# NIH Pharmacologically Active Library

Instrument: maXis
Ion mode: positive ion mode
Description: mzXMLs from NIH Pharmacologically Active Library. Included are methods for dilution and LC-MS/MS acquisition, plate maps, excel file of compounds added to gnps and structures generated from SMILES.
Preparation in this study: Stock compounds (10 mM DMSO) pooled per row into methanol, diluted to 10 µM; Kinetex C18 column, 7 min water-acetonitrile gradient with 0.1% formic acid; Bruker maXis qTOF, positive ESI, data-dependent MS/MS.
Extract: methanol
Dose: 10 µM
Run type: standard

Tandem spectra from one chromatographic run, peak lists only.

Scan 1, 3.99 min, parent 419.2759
strong (>30%): 119.0883 162.1277 166.0625 175.0776 217.1318 218.1320 378.2504
medium (5-30%): 107.0719 119.1157 134.0012 163.1311 174.0761 257.9017 315.0911

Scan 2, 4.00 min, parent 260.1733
strong (>30%): 175.0894 217.1338 260.1770
medium (5-30%): 79.9891 124.0952 131.0694 134.0587 146.0969 152.1006 158.0975 159.0993 187.0859 215.1213 218.1312

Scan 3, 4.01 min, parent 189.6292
strong (>30%): 91.0546 101.0364 104.0718 117.0576 117.0700 130.0703 133.0770 134.9382 144.0833 145.0820 146.0920 158.0902 159.0950 174.1821

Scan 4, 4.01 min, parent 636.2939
strong (>30%): 166.0641 181.0857 400.2385 401.2397
medium (5-30%): 136.0595 151.0421 165.0579 244.8633 254.9724 302.9332 400.1463 402.2273 418.2184 613.8840

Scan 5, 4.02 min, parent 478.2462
strong (>30%): 400.2357 401.2442
medium (5-30%): 147.9466 166.0675 172.1079 220.8443 224.0979 292.8750 296.8772 336.9485 343.1806 372.3123 403.2457 475.3239

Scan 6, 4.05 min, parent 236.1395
strong (>30%): 115.8386 124.1108 131.0592 133.9597 142.0726 142.1214 143.1255 146.1559 149.0163 168.9579 170.9715 218.1552 236.1410
medium (5-30%): 158.9260

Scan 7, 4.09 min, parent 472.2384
strong (>30%): 166.0642 181.0883
medium (5-30%): 104.9936 121.0674 123.0773 206.8979 230.9125 249.0262 273.0970 307.9282 319.0282 396.1154 446.2199 470.2519

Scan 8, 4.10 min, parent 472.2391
strong (>30%): 166.0631 181.0885 206.0833
medium (5-30%): 51.0025 123.0795 135.0445 136.0574 165.0535 176.0363 191.0607 265.1483 282.8259 291.1947 438.9467

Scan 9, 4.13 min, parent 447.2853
strong (>30%): 152.8894 175.0762 181.0792 209.0763 270.9268 294.8569 303.8862 310.1250 342.8558 369.1884 376.9307 381.2632 392.2856 445.2224

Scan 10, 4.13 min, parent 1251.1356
strong (>30%): 330.1470
medium (5-30%): 141.0138 192.1138 292.7554 331.1693 331.2075 335.2149 513.3603 722.7299 754.9010 816.5092 866.6389 937.7792 985.7794

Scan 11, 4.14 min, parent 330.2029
strong (>30%): 135.1172
medium (5-30%): 57.9928 98.9187 101.9485 107.0819 109.0408 110.1225 124.9990 128.0594 136.1209 149.0159 155.0850 161.0579 243.9979

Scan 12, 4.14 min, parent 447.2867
strong (>30%): 173.0620 176.1364 221.8567 230.9968 245.1495 256.8570 281.1811 283.0934 323.2114 341.2288 344.0952 387.2089 389.2364 428.8510

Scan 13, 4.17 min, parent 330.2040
strong (>30%): 78.0412 107.0843 135.1155
medium (5-30%): 122.0725 135.1404 173.9352 181.0814 184.1124 196.1089 203.0425 225.1001 230.9124 270.1774 312.1862

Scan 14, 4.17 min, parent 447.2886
strong (>30%): 187.0352 296.8634 325.0723 368.9517 432.0269 447.2885
medium (5-30%): 131.0750 162.0498 182.0892 199.0352 285.7959 301.0066 330.8131 344.1029

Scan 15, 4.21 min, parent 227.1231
strong (>30%): 104.0779 104.9630 105.0721 116.9724 120.9536 129.8906 138.9653 152.9856 159.0639 166.9562 176.9327 185.0752 195.9001 196.0812

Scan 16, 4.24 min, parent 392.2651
strong (>30%): 105.0704 133.1032 214.1095 217.1314
medium (5-30%): 95.0731 105.0446 121.0630 157.9913 160.1048 175.0851 229.1307 231.1666 260.1871 299.0829

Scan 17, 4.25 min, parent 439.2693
strong (>30%): 151.0396 180.1719 198.9763 206.0628 237.1082 255.1917 266.9678 289.1097 292.8954 295.8835 314.8470 355.2458 394.3308 396.3015

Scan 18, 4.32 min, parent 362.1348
strong (>30%): 184.0752
medium (5-30%): 120.9032 138.0937 143.0443 165.0552 167.0769 168.0895 181.1054 183.0705 185.1861 191.1542 226.1075 243.1593 311.1601

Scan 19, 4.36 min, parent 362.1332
strong (>30%): 184.0754
medium (5-30%): 70.9200 87.0617 135.1464 147.1102 170.1137 183.0703 184.0262 185.0751 226.0837 233.1105 244.0512 276.8828 362.1360

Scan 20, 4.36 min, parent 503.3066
strong (>30%): 136.0479 166.0621 181.0836 182.0954
medium (5-30%): 95.0499 107.9716 171.9853 261.1143 276.3466 313.1578 319.8679 346.7630 361.8300 503.3094

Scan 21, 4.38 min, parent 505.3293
strong (>30%): 166.0625 181.0864 505.3344
medium (5-30%): 91.0569 106.0444 128.0934 136.0497 165.0537 167.0663 182.0892 271.1499 341.8802 363.3494 464.7518

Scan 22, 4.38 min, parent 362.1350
strong (>30%): 184.0763
medium (5-30%): 73.0833 84.0316 95.0382 129.0661 159.0688 159.1190 167.0784 168.0778 176.9458 183.0700 185.0836 249.9913 347.0406

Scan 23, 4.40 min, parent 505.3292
strong (>30%): 166.0622 505.3341
medium (5-30%): 167.0721 181.0847
weak (<5%): 67.0161 108.0615 152.0440 155.8694 165.0276 266.1033 270.9270 312.1439 430.9642 432.8421

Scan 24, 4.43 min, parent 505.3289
strong (>30%): 166.0629 181.0853 505.3338
medium (5-30%): 115.0408 123.1037 136.0541 137.0711 139.8887 149.0558 166.0186 167.0613 250.0730 311.1916 324.0851

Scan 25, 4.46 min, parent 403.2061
strong (>30%): 119.0881 158.0710 159.1165 161.0950 163.1106 173.0947 175.1155 187.1115 213.1274 239.1433 241.1621 251.1448 253.1554 327.1966

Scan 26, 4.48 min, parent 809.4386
strong (>30%): 309.1827 327.1947 405.2249
medium (5-30%): 121.0652 239.1433 241.1582 291.1748 310.1878 328.1937 345.2032 369.2021 387.2120 406.2299 407.2326

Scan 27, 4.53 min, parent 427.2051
strong (>30%): 427.2061
medium (5-30%): 123.0354 161.0964 203.1021 205.0925 228.1353 242.1519 265.1434 279.7449 281.1982 283.1473 299.1862 326.2389 405.1625

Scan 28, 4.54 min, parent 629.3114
strong (>30%): 427.2094 428.2092
medium (5-30%): 84.8932 122.0725 141.0920 143.0849 167.0667 168.1361 178.0623 211.1654 239.1538 273.1628 318.1649 462.2196

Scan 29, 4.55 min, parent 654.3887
strong (>30%): 250.1763
medium (5-30%): 251.1242 251.1803 426.2542 427.2169
weak (<5%): 121.0652 129.0050 170.0304 181.0840 191.0359 252.1812 338.9314 362.0605 441.1699

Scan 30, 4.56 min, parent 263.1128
strong (>30%): 45.0748 98.9737 107.0531 121.1002 124.9947 131.0841 134.1277 135.9480 160.0896 167.0898 168.0844 205.0183 217.1360 261.1815

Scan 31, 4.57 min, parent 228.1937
strong (>30%): 97.1020 109.1013 111.0498 123.1169 156.9770 167.1000 172.1051 189.0411 193.9989 203.0622
medium (5-30%): 92.0544 103.9478 174.0952 196.1032

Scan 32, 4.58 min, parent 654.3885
strong (>30%): 250.1796 251.1277 251.1775
medium (5-30%): 181.0866 203.0196 270.9137 280.1541 283.9245 301.8426 396.8520 447.0563 464.5069 481.9157 587.5762

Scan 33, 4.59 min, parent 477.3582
strong (>30%): 250.1767
medium (5-30%): 98.0930 111.9030 125.1281 199.1109 202.1131 218.9315 225.0521 241.0378 248.1849 249.1472 251.1260 251.1811 255.1342

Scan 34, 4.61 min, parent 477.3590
strong (>30%): 250.1769
medium (5-30%): 117.9408 149.8482 161.8344 162.0067 205.9970 208.0733 247.0919 249.0606 250.0699 251.1271 251.1792 371.8667
weak (<5%): 266.1456

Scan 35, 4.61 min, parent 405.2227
strong (>30%): 121.0630 143.0887 163.1115 164.1187 181.0821 299.1620
medium (5-30%): 54.9273 67.0862 162.0979 166.0674 174.0796 213.1257 235.1111 309.1796

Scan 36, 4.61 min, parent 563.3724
strong (>30%): 563.3739
medium (5-30%): 148.8898 166.0648 181.0867 252.1863 331.2041 338.1257 353.0695 428.1674 442.8541 474.9809 491.2531 545.1017 561.6335

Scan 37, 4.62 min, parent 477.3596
strong (>30%): 250.1771
medium (5-30%): 80.8781 171.1432 200.8535 248.9792 251.1828 303.3111 329.1900 349.1353 437.2306 464.1689 475.2764 475.3328
weak (<5%): 151.0372

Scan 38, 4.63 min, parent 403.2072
strong (>30%): 92.8622 145.1051 163.1102 279.1794 289.1505 301.1814 347.2255
medium (5-30%): 97.0669 135.0805 136.0479 151.1449 173.0864 222.1270 255.1505

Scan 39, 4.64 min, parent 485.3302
strong (>30%): 142.0749 156.0759 166.0625 203.1448 219.1675 264.1010 299.0487 305.0536 324.0498 335.0916 361.4326 376.1937 398.9649 447.1624

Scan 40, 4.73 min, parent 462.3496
strong (>30%): 101.9506 134.9427 227.0782 265.1659 321.1218 362.2672 381.0537 410.8349 460.2916
medium (5-30%): 154.0582 200.0108 213.0639 296.9422 363.2735

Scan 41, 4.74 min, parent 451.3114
strong (>30%): 135.0443 136.0531 166.0612 181.0878 182.0957 359.2744
medium (5-30%): 91.0526 91.0716 116.0377 123.0818 151.0365 162.9046 224.9476 332.3930

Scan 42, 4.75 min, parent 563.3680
strong (>30%): 561.3627
medium (5-30%): 131.9147 183.0524 185.1859 233.9100 331.2111 335.2184 392.8258 449.0996 450.0618 461.1284 498.5197 505.3332 563.3707

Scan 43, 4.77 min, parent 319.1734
strong (>30%): 118.0662 125.0146 130.0667 144.0843 146.1000 147.0992 157.0170 159.0887 163.0521 174.0889 177.0742 183.0202 187.0865 221.0899

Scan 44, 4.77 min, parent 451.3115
strong (>30%): 136.0527 166.0616 181.0840
medium (5-30%): 122.0812 137.0572 151.0410 163.9224 182.0924 201.0366 231.0908 247.1119 341.2401 344.1703 365.3324

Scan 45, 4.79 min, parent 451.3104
strong (>30%): 166.0613 181.0852
medium (5-30%): 98.0617 108.0585 115.1114 117.9388 165.0652 167.0663 205.1098 236.0614 250.1584 310.1292 344.1826 397.3604

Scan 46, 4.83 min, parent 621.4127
strong (>30%): 119.0112 621.4138
medium (5-30%): 153.9572 171.0600 217.9142 225.0466 275.1502 310.1292 337.8554 412.1395 531.1912 579.3276 582.7579 601.4421

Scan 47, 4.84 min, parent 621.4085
strong (>30%): 102.0673 135.0029 166.1573 205.9371 265.1434 302.1992 335.9409 345.0341 417.4453 460.7958 466.8268 481.2612 509.3687 533.2846

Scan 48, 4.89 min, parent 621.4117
strong (>30%): 621.4194
weak (<5%): 109.9934 315.1583 357.1885 362.7395 371.2383 381.8941 402.3595 411.1665 433.1725 514.8599 539.2818 579.0980 610.8753

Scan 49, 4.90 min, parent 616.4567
strong (>30%): 117.0909 192.0610 216.9253 233.1776 309.1767 315.1830 371.2459 374.4395 396.8371 398.1744 406.8274 421.1873 498.4944 555.1347

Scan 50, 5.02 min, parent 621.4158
strong (>30%): 417.1769 621.4187
medium (5-30%): 315.1897 354.0315 372.9539 381.0849 388.3618 392.0732 441.8329 459.1224 467.0762 469.1863 483.2279 619.3912

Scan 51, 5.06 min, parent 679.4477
strong (>30%): 177.0916 267.0070 282.8897 316.8599 369.9391 389.0291 391.1834 397.1779 398.2456 427.1266 437.2015 461.9461 662.4201 677.0017

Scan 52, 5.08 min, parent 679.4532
strong (>30%): 679.4572
medium (5-30%): 133.9803 243.0570 292.1532 312.8019 393.8763 413.0082 418.7719 427.4882 430.0599 433.7993 667.3051
weak (<5%): 304.1363 372.9307

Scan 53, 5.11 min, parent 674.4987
strong (>30%): 239.1537 251.8893 281.1680 290.8924 298.8866 359.3766 387.3855 419.2281 432.1344 437.2060 438.1962 484.7734 645.1118 672.9107

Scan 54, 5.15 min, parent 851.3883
strong (>30%): 335.7333 437.1927 438.1962 439.1766
medium (5-30%): 95.0170 170.0489 293.1888 328.3998 381.1592 543.9601 641.1254 704.7697 769.3481 808.0315

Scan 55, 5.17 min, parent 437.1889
strong (>30%): 437.1889
medium (5-30%): 135.0794 166.0822 173.0730 217.1394 224.1367 224.8975 233.1078 236.9126 239.1634 297.2379 303.1219 346.6892 403.9182

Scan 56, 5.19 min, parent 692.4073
strong (>30%): 437.1932 439.2043
medium (5-30%): 256.3221 277.1813 301.9645 303.1035 353.6614 359.0983 390.8060 392.9849 432.0236 482.4897 522.4525 621.4234

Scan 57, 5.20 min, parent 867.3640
strong (>30%): 453.1682 454.1707
medium (5-30%): 455.1718
weak (<5%): 197.1448 228.7795 240.0538 255.2017 258.9994 371.0351 428.4485 435.8006 505.7644 599.0922 657.5837

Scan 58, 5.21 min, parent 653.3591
strong (>30%): 437.1904 438.2022
medium (5-30%): 216.9811 226.9588 243.0513 260.8573 274.8996 368.0813 417.3566 423.8303 433.1165 434.7666 437.2811 439.2067

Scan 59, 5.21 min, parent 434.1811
strong (>30%): 87.0210 92.0565 107.0861 119.0863 135.0827 157.1072 158.9236 166.0391 171.0477 175.0424 203.0287 245.1004 283.0976 298.9286

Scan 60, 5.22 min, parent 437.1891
strong (>30%): 437.1942
medium (5-30%): 119.0851 124.9913 131.0250 132.0225 135.0215 153.0250 185.0103 236.0890 245.0285 250.1741 303.1140 340.9060
weak (<5%): 223.0000

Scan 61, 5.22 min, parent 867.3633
strong (>30%): 453.1661 454.1704
medium (5-30%): 149.8727 236.1012 352.2738 366.2541 377.1401 453.0911 455.1685 456.1734 468.5617
weak (<5%): 437.2079 438.1846 455.8236

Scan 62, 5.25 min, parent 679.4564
strong (>30%): 194.1156 218.9465 252.0569 267.1826 270.8748 296.1438 391.0533 398.1739 437.2037 456.8012 677.4485 679.4606
medium (5-30%): 315.1968 408.8365

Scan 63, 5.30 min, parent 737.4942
strong (>30%): 737.4911
medium (5-30%): 194.9982 226.9461 292.0985 351.9967 495.6974 575.8488 588.2903 595.3013 630.3944 639.5826 677.3059 695.3993 735.5098

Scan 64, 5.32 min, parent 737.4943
strong (>30%): 737.4980
medium (5-30%): 139.0145 206.9752 255.2871 264.9197 270.8026 271.1237 316.0135 349.1685 410.4881 443.0888 566.1141 620.1824 711.5217

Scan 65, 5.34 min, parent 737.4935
strong (>30%): 737.4990
medium (5-30%): 655.1503 728.8113
weak (<5%): 279.9980 360.8915 407.8351 418.8250 439.2054 444.8587 448.2276 455.8743 517.9484 548.8492 655.3745

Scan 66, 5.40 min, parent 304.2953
strong (>30%): 52.8933 91.0597 92.0584 95.0849 99.8576 128.0553 149.1379 168.9658 204.0907 212.2380 214.1290 236.9677 242.9302 302.2830

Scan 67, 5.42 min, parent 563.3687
strong (>30%): 114.0908 145.8913 250.0892 324.9750 434.8452 472.1749 520.2934 563.3713
medium (5-30%): 209.9353 241.8053 331.9403 427.8057 526.2714 545.9811

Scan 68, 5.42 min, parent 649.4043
strong (>30%): 247.0516 270.0469 288.9341 290.0990 323.2228 347.0597 400.4055 429.9078 437.1877 451.0938 459.0163 573.1500 603.4047 649.4003

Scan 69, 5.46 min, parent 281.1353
strong (>30%): 103.0531 105.0699 133.0649
medium (5-30%): 54.9053 92.0603 97.9928 103.0935 106.0768 107.0883 133.0846 134.0727 140.9480 166.0651 210.1315

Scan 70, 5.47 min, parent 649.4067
strong (>30%): 133.0697 235.0993 291.1306 316.1803 338.0898 345.1639 347.0783 437.2028 442.7376 461.8052 503.7832 552.6801 649.4054
medium (5-30%): 112.0465

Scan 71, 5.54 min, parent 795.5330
strong (>30%): 795.5441
medium (5-30%): 61.8942 128.1047 161.0178 220.9361 221.0722 249.1111 329.1538 368.8793 501.1237 610.6238 738.1530 766.0606 769.7394

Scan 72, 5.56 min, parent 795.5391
strong (>30%): 795.5409
medium (5-30%): 265.0396 265.1725 282.9096 304.9666 371.2492 398.8891 465.1870 468.7079 650.7814 652.8445 673.3397 685.4689 687.9045

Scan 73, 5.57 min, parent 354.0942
strong (>30%): 67.0764 112.0948 156.0982 175.1501 181.9368 202.0653 203.0711 228.0000 238.0423 240.0373 256.0493 277.9966 289.8649 297.0733

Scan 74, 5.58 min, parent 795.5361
strong (>30%): 795.5317
medium (5-30%): 107.9963 177.1047 304.8969 343.1288 377.1242 437.2093 510.0334 515.4688 534.7975 681.0982 690.1664 707.0265 750.1350

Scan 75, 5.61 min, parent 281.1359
strong (>30%): 54.9273 105.0668 131.0682 133.0636 166.0675 173.1172 191.0332
medium (5-30%): 47.9040 103.0572 149.0647 152.0834 174.0613 175.0948 220.1822

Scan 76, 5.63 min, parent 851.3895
strong (>30%): 437.1906
medium (5-30%): 101.0044 270.0696 293.1715 358.0463 408.1006 434.8449 437.1367 438.1909 537.3926 675.9733 742.6373 807.9851 808.0200

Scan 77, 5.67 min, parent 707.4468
strong (>30%): 707.4572
medium (5-30%): 318.9323 359.9772 375.1289 436.1700 438.3126 441.1849 441.2183 488.9284 547.8567 604.4182 661.4456 691.6791 692.4330

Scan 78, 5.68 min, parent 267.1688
strong (>30%): 98.9848
medium (5-30%): 60.0249 85.0970 116.1259 134.9868 137.0202 147.9008 181.1031 195.1016 209.1027 221.1197 221.1700 252.1646 265.1404

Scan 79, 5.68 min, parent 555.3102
strong (>30%): 120.9690 289.1558 521.6791
medium (5-30%): 177.0290 192.9944 230.1240 249.1899 285.1372 345.1011 364.1586 391.1561 451.2038 485.7959 500.7856

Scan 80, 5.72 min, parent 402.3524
strong (>30%): 283.2597
medium (5-30%): 47.9522 105.0628 130.9359 177.9585 187.1467 199.7771 238.1635 254.1592 265.9832 284.2663 285.1736 318.9390 364.2945

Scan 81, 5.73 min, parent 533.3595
strong (>30%): 150.0138 178.9982 196.0391 208.1277 241.8234 244.1503 264.1944 283.9347 298.1815 316.7780 375.0089 445.3831 482.1562 526.2430

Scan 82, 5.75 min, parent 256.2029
strong (>30%): 171.1041 172.1085 256.2040
medium (5-30%): 122.9051 128.0641 130.0198 144.0722 154.0756 157.0844 161.0733 170.9192 170.9817 184.1152 185.1153

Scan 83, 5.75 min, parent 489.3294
strong (>30%): 139.1084 166.0649 173.0701 200.0052 230.8882 249.9284 264.9651 271.1565 286.8433 295.8698 333.1122 369.1467 383.1685 410.8350

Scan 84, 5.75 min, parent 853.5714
strong (>30%): 853.5797
medium (5-30%): 154.0978 306.8951 374.8974 377.1784 438.2047 453.9002 487.7844 600.7729 634.6650 689.0795 716.6702 807.9926 850.7466

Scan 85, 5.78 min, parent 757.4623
strong (>30%): 757.4692
medium (5-30%): 133.0581 149.1328 174.0797 260.1116 331.1753 371.1572 388.2951 407.1687 415.3131 436.8101 459.2760 615.7394 699.3317

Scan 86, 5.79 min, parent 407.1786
strong (>30%): 133.0634 359.2446 407.1831
medium (5-30%): 145.0509 145.1012 189.0248 216.0405 249.0480 273.1100 274.0152 307.0938 337.9464 341.2474 401.1539

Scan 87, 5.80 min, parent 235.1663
strong (>30%): 118.0381 179.1079 235.1673
medium (5-30%): 62.9351 99.9250 106.0628 113.0429 123.0440 133.0646 164.0804 168.0147 177.1523 180.1093 205.1323

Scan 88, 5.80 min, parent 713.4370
strong (>30%): 713.4395
medium (5-30%): 192.9581 258.1443 351.0006 362.1931 394.1132 451.8373 455.2920 461.8428 465.1766 492.5256 551.7997 699.3050 711.4524

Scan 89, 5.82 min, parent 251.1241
strong (>30%): 103.0568 105.0729 110.1288 123.0882 133.0617 140.9428 141.0728 155.0329 168.0635 193.1219 198.9339 206.0453 219.0905 249.1137

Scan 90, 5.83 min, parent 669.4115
strong (>30%): 669.4167
medium (5-30%): 208.9755 230.8667 232.0840 246.1008 259.1138 375.1898 407.1825 435.2301 471.4819 503.0448 564.4286 636.3622 660.7548

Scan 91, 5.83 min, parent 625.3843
strong (>30%): 625.3907
medium (5-30%): 105.0770 142.0698 186.0970 214.1225 259.1125 260.1208 271.0741 287.1466 319.0916 329.8902 375.1989 541.4639 616.6376
